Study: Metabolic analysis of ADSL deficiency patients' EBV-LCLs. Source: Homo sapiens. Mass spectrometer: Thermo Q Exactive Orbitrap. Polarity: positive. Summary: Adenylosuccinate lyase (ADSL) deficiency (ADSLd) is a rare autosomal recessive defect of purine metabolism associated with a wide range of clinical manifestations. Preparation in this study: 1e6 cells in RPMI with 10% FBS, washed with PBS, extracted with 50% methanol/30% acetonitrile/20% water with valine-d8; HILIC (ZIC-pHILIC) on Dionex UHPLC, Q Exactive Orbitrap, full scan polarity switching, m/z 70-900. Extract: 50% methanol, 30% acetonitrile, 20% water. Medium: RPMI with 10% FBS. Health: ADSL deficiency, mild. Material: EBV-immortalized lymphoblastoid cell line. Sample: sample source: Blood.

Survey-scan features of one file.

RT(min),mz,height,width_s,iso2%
7.44,170.118,1.5e5,42,-
7.44,610.183,1.4e5,54,-
7.44,177.055,1.2e5,8,-
7.44,165.102,9.6e4,22,-
7.44,122.118,9.3e4,18,-
7.46,162.168,3.9e5,16,-
7.46,162.088,3.4e5,11,-
7.46,424.363,2.4e5,172,-
7.46,122.086,2.2e5,13,-
7.46,332.006,1.4e5,48,-
7.46,252.188,8.4e4,10,-
7.46,155.118,8.3e4,14,-
7.46,138.091,7.6e4,21,-
7.46,237.123,7.3e4,11,-
7.48,162.124,5.2e5,19,-
7.48,126.055,4.6e5,183,-
7.48,151.097,4.2e5,218,-
7.48,162.100,3.6e5,16,-
7.48,200.173,2.3e5,151,-
7.48,162.084,2.1e5,19,-
7.48,205.108,2.1e5,115,-
7.48,123.078,2.1e5,20,-
7.48,114.055,1.7e5,15,-
7.48,214.099,1.7e5,5,-
7.48,112.076,1.3e5,6,-
7.48,110.060,1.3e5,18,-
7.48,164.136,9.6e4,37,-
7.48,89.060,8.9e4,11,-
7.48,170.129,8.6e4,42,-
7.48,153.066,8.1e4,18,-
7.50,163.110,8.1e5,22,-
7.50,162.122,5.9e5,18,-
7.50,102.091,4.8e5,35,-
7.50,162.056,4.7e5,20,-
7.50,98.984,3.2e5,8,-
7.50,122.096,2.3e5,9,-
7.50,151.033,1.8e5,39,-
7.50,358.050,1.7e5,34,-
7.50,364.342,1.5e5,57,-
7.50,248.150,1.0e5,25,-
7.52,213.123,1.4e5,11,-
7.52,144.066,1.2e5,140,-
7.52,190.957,8.2e4,10,-
7.54,332.185,3.1e5,208,-
7.54,103.039,2.0e5,20,-
7.54,296.051,1.5e5,14,-
7.54,178.107,9.6e4,14,-
7.57,86.096,2.7e5,17,-
7.57,273.167,2.3e5,5,-
7.57,122.096,2.1e5,6,-
7.57,271.166,1.8e5,49,-
7.57,295.166,1.5e5,24,-
7.57,167.082,1.4e5,33,-
7.57,156.138,1.4e5,109,-
7.57,139.050,1.4e5,18,-
7.57,476.306,1.1e5,18,-
7.59,162.102,5.8e5,27,-
7.59,360.047,1.3e5,42,-
7.59,237.911,9.5e4,106,-
7.59,194.129,8.5e4,10,-
7.61,272.150,2.3e5,63,-
7.61,611.183,1.1e5,11,-
7.63,162.133,8.3e5,16,-
7.63,162.170,4.4e5,10,-
7.63,164.119,3.8e5,22,-
7.63,162.058,3.3e5,10,-
7.63,162.097,2.8e5,15,-
7.65,162.092,5.0e5,13,-
7.65,98.984,2.9e5,8,-
7.65,162.126,2.7e5,17,-
7.65,161.092,2.1e5,24,-
7.65,162.095,1.4e5,16,-
7.65,179.128,1.1e5,18,-
7.65,191.081,9.2e4,29,-
7.67,81.045,8.3e5,96,-
7.67,162.135,5.2e5,9,-
7.67,208.128,1.7e5,177,-
7.67,188.958,9.0e4,11,-
7.67,173.117,9.0e4,19,-
7.67,252.180,7.3e4,18,-
7.69,138.066,2.8e5,204,-
7.69,94.065,1.6e5,13,-
7.69,168.066,1.0e5,90,-
7.69,126.091,8.5e4,8,-
7.69,241.144,7.8e4,9,-
7.69,162.155,7.8e4,13,-
7.69,159.077,7.4e4,11,-
7.71,98.984,2.9e5,10,-
7.71,235.154,9.7e4,18,-
7.71,537.165,8.3e4,14,-
7.73,405.200,4.8e5,130,-
7.73,162.130,2.4e5,8,-
7.73,126.074,2.3e5,148,-
7.73,239.089,1.3e5,15,-
7.73,186.113,1.3e5,87,-
7.73,200.201,1.2e5,9,-
7.73,268.154,7.2e4,14,-
7.73,72.081,7.2e4,6,-
7.73,212.081,7.1e4,9,-
7.76,146.110,1.8e5,9,-
